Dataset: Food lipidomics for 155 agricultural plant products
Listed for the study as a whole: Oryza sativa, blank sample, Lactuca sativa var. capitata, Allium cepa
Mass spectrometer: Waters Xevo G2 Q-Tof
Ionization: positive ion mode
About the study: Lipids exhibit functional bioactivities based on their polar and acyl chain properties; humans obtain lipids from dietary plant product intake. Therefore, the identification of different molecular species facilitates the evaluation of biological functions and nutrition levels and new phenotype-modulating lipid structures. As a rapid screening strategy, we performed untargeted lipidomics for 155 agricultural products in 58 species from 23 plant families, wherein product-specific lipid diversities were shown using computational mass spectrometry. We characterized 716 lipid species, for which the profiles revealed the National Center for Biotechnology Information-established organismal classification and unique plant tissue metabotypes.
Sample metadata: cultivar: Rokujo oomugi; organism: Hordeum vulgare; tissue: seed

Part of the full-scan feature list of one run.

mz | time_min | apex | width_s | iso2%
420.321 | 11.10 | 1.5e3 | 10 | -
1001.933 | 11.10 | 1.0e3 | 3 | -
988.913 | 11.10 | 6.4e2 | 2 | -
251.183 | 11.11 | 1.9e3 | 5 | -
1000.919 | 11.11 | 8.3e2 | 2 | -
420.311 | 11.11 | 1.1e3 | 2 | -
183.100 | 11.11 | 9.6e2 | 4 | -
413.265 | 11.11 | 6.7e2 | 2 | -
157.084 | 11.11 | 6.0e2 | 1 | -
205.085 | 11.12 | 8.1e2 | 6 | -
103.115 | 11.12 | 7.0e2 | 2 | -
260.148 | 11.12 | 6.6e2 | 1 | -
119.089 | 11.13 | 5.8e2 | 2 | -
188.958 | 11.14 | 1.6e3 | 18 | -
327.078 | 11.14 | 6.3e2 | 3 | -
874.793 | 11.14 | 5.8e2 | 2 | -
449.335 | 11.14 | 1.0e3 | 4 | -
1000.923 | 11.14 | 7.7e2 | 2 | -
428.374 | 11.15 | 7.1e2 | 2 | -
111.091 | 11.15 | 6.6e2 | 1 | -
139.044 | 11.15 | 1.2e3 | 4 | -
185.115 | 11.15 | 6.0e2 | 4 | -
188.951 | 11.16 | 1.4e3 | 3 | -
1127.074 | 11.16 | 9.5e2 | 1 | -
227.125 | 11.16 | 1.2e3 | 2 | -
1003.950 | 11.16 | 1.1e3 | 4 | -
199.172 | 11.16 | 7.2e2 | 3 | -
255.161 | 11.16 | 6.0e2 | 1 | -
399.336 | 11.17 | 6.7e2 | 1 | -
229.142 | 11.17 | 6.5e2 | 8 | -
967.890 | 11.17 | 7.0e2 | 3 | -
195.120 | 11.17 | 6.6e2 | 4 | -
207.154 | 11.17 | 6.1e2 | 4 | -
988.934 | 11.18 | 1.9e3 | 2 | -
195.129 | 11.18 | 8.7e2 | 3 | -
157.087 | 11.18 | 6.9e2 | 4 | -
102.091 | 11.18 | 5.9e2 | 6 | -
155.104 | 11.18 | 5.9e2 | 7 | -
371.311 | 11.18 | 1.1e3 | 4 | -
260.150 | 11.18 | 9.4e2 | 2 | -
1127.062 | 11.18 | 8.3e2 | 4 | -
163.134 | 11.18 | 6.6e2 | 1 | -
155.108 | 11.18 | 6.3e2 | 7 | -
183.102 | 11.18 | 1.3e3 | 2 | -
123.080 | 11.18 | 6.6e2 | 1 | -
393.291 | 11.18 | 6.5e2 | 6 | -
967.873 | 11.19 | 7.9e2 | 2 | -
201.111 | 11.19 | 9.2e2 | 1 | -
171.151 | 11.19 | 8.6e2 | 3 | -
117.091 | 11.19 | 6.5e2 | 11 | -
251.186 | 11.20 | 1.7e3 | 4 | -
151.096 | 11.20 | 7.3e2 | 2 | -
195.126 | 11.21 | 1.1e3 | 1 | -
1003.907 | 11.21 | 6.3e2 | 1 | -
1029.920 | 11.21 | 9.1e2 | 1 | -
243.156 | 11.21 | 6.8e2 | 2 | -
213.113 | 11.21 | 7.7e2 | 1 | -
936.921 | 11.21 | 6.3e2 | 3 | -
1014.944 | 11.22 | 6.4e2 | 2 | -
964.924 | 11.23 | 8.9e2 | 3 | -
237.171 | 11.23 | 5.9e2 | 4 | -
171.105 | 11.23 | 9.8e2 | 1 | -
822.761 | 11.23 | 7.0e2 | 2 | -
399.346 | 11.24 | 1.4e3 | 9 | -
129.091 | 11.24 | 6.2e2 | 2 | -
371.315 | 11.24 | 1.1e3 | 6 | -
193.145 | 11.24 | 9.4e2 | 2 | -
111.090 | 11.24 | 7.3e2 | 2 | -
129.102 | 11.25 | 1.6e3 | 10 | -
114.092 | 11.25 | 8.3e2 | 2 | -
338.340 | 11.25 | 6.8e2 | 8 | -
195.122 | 11.25 | 1.1e3 | 2 | -
141.090 | 11.25 | 9.7e2 | 2 | -
993.862 | 11.25 | 9.5e2 | 2 | -
874.798 | 11.26 | 1.1e3 | 2 | -
197.118 | 11.26 | 1.0e3 | 2 | -
872.778 | 11.26 | 8.3e2 | 6 | -
211.135 | 11.26 | 7.9e2 | 2 | -
902.820 | 11.26 | 7.0e2 | 3 | -
848.762 | 11.26 | 7.0e2 | 1 | -
896.766 | 11.26 | 6.7e2 | 3 | -
205.085 | 11.26 | 5.8e2 | 6 | -
850.794 | 11.26 | 8.0e2 | 2 | -
166.958 | 11.26 | 5.8e2 | 2 | -
183.095 | 11.27 | 9.7e2 | 2 | -
102.094 | 11.27 | 5.9e2 | 2 | -
171.150 | 11.27 | 1.3e3 | 6 | -
237.163 | 11.27 | 7.2e2 | 2 | -
199.099 | 11.27 | 7.0e2 | 2 | -
251.184 | 11.28 | 1.7e3 | 4 | -
261.146 | 11.28 | 6.7e2 | 2 | -
139.040 | 11.28 | 6.3e2 | 2 | -
991.913 | 11.28 | 5.9e2 | 2 | -
169.086 | 11.28 | 1.3e3 | 10 | -
1029.962 | 11.28 | 1.1e3 | 3 | -
211.132 | 11.28 | 1.2e3 | 3 | -
185.117 | 11.28 | 8.8e2 | 3 | -
237.175 | 11.29 | 1.1e3 | 2 | -
187.132 | 11.29 | 8.2e2 | 2 | -
183.105 | 11.29 | 7.2e2 | 4 | -
151.098 | 11.30 | 8.5e2 | 4 | -
1014.915 | 11.30 | 7.9e2 | 2 | -
267.156 | 11.30 | 7.6e2 | 2 | -
102.090 | 11.30 | 6.4e2 | 3 | -
990.940 | 11.31 | 1.6e3 | 11 | -
1030.968 | 11.31 | 7.1e2 | 6 | -
427.379 | 11.32 | 2.1e3 | 7 | -
1030.953 | 11.32 | 7.0e2 | 2 | -
195.121 | 11.32 | 6.5e2 | 1 | -
477.375 | 11.32 | 7.1e2 | 1 | -
190.955 | 11.32 | 1.5e3 | 2 | -
309.230 | 11.33 | 6.6e2 | 4 | -
994.873 | 11.33 | 8.0e2 | 3 | -
444.414 | 11.33 | 7.4e2 | 3 | -
279.159 | 11.34 | 1.9e3 | 2 | -
1029.949 | 11.34 | 9.7e2 | 2 | -
449.343 | 11.34 | 9.6e2 | 9 | -
151.096 | 11.34 | 9.5e2 | 5 | -
155.108 | 11.34 | 6.2e2 | 3 | -
193.143 | 11.34 | 1.2e3 | 8 | -
229.200 | 11.34 | 8.2e2 | 2 | -
237.171 | 11.34 | 5.9e2 | 7 | -
205.084 | 11.35 | 7.5e2 | 5 | -
251.185 | 11.36 | 2.0e3 | 9 | -
399.348 | 11.36 | 9.7e2 | 4 | -
393.287 | 11.36 | 7.4e2 | 5 | -
157.088 | 11.36 | 7.2e2 | 4 | -
171.100 | 11.36 | 6.4e2 | 3 | -
227.129 | 11.36 | 1.2e3 | 2 | -
211.136 | 11.36 | 6.6e2 | 2 | -
209.113 | 11.37 | 1.1e3 | 3 | -
173.080 | 11.37 | 6.1e2 | 2 | -
371.313 | 11.37 | 1.2e3 | 2 | -
1029.951 | 11.38 | 6.5e2 | 2 | -
478.353 | 11.39 | 8.0e2 | 2 | -
201.116 | 11.39 | 6.2e2 | 2 | -
338.340 | 11.39 | 5.7e2 | 4 | -
213.113 | 11.40 | 1.1e3 | 3 | -
413.262 | 11.40 | 8.2e2 | 5 | -
227.138 | 11.40 | 7.9e2 | 1 | -
163.131 | 11.40 | 6.5e2 | 4 | -
166.955 | 11.40 | 5.9e2 | 2 | -
151.090 | 11.40 | 7.6e2 | 2 | -
155.110 | 11.40 | 6.8e2 | 2 | -
990.925 | 11.40 | 5.8e2 | 1 | -
269.252 | 11.41 | 7.0e2 | 2 | -
111.091 | 11.41 | 7.5e2 | 3 | -
449.328 | 11.42 | 8.1e2 | 3 | -
1016.962 | 11.42 | 5.9e2 | 3 | -
207.159 | 11.42 | 1.1e3 | 3 | -
190.951 | 11.42 | 7.7e2 | 3 | -
420.321 | 11.43 | 2.0e3 | 23 | -
226.181 | 11.43 | 6.2e2 | 3 | -
427.379 | 11.44 | 1.6e3 | 3 | -
444.404 | 11.44 | 1.2e3 | 8 | -
211.132 | 11.44 | 7.2e2 | 8 | -
399.344 | 11.44 | 1.5e3 | 7 | -
164.957 | 11.44 | 6.4e2 | 8 | -
167.105 | 11.44 | 5.9e2 | 3 | -
195.119 | 11.45 | 8.3e2 | 1 | -
169.085 | 11.46 | 1.5e3 | 3 | -
205.086 | 11.46 | 7.4e2 | 3 | -
428.374 | 11.46 | 6.8e2 | 2 | -
167.113 | 11.46 | 6.2e2 | 2 | -
195.130 | 11.46 | 6.0e2 | 2 | -
449.343 | 11.47 | 1.5e3 | 3 | -
384.340 | 11.47 | 6.2e2 | 3 | -
171.145 | 11.47 | 1.1e3 | 2 | -
183.102 | 11.47 | 1.1e3 | 10 | -
155.107 | 11.48 | 6.5e2 | 4 | -
1015.960 | 11.48 | 6.0e2 | 2 | -
193.139 | 11.48 | 1.0e3 | 3 | -
444.398 | 11.49 | 6.0e2 | 2 | -
267.149 | 11.49 | 5.9e2 | 2 | -
114.092 | 11.50 | 6.7e2 | 7 | -
157.085 | 11.50 | 7.0e2 | 5 | -
117.089 | 11.51 | 1.0e3 | 1 | -
195.121 | 11.51 | 9.2e2 | 1 | -
166.960 | 11.51 | 7.6e2 | 2 | -
309.226 | 11.51 | 6.5e2 | 3 | -
976.917 | 11.51 | 6.2e2 | 4 | -
157.081 | 11.51 | 5.9e2 | 1 | -
103.112 | 11.52 | 1.5e3 | 4 | -
171.137 | 11.52 | 7.9e2 | 3 | -
392.294 | 11.52 | 1.8e3 | 2 | -
371.316 | 11.52 | 9.9e2 | 10 | -
267.149 | 11.52 | 5.7e2 | 5 | -
195.129 | 11.53 | 9.2e2 | 1 | -
205.084 | 11.53 | 6.0e2 | 4 | -
309.235 | 11.53 | 5.9e2 | 2 | -
207.160 | 11.53 | 6.8e2 | 3 | -
211.131 | 11.53 | 6.4e2 | 3 | -
384.347 | 11.53 | 6.2e2 | 3 | -
251.181 | 11.54 | 1.5e3 | 4 | -
428.381 | 11.54 | 9.7e2 | 2 | -
444.404 | 11.54 | 9.7e2 | 4 | -
237.169 | 11.54 | 6.6e2 | 2 | -
450.346 | 11.55 | 1.1e3 | 3 | -
166.957 | 11.55 | 6.3e2 | 6 | -
293.188 | 11.55 | 5.9e2 | 2 | -
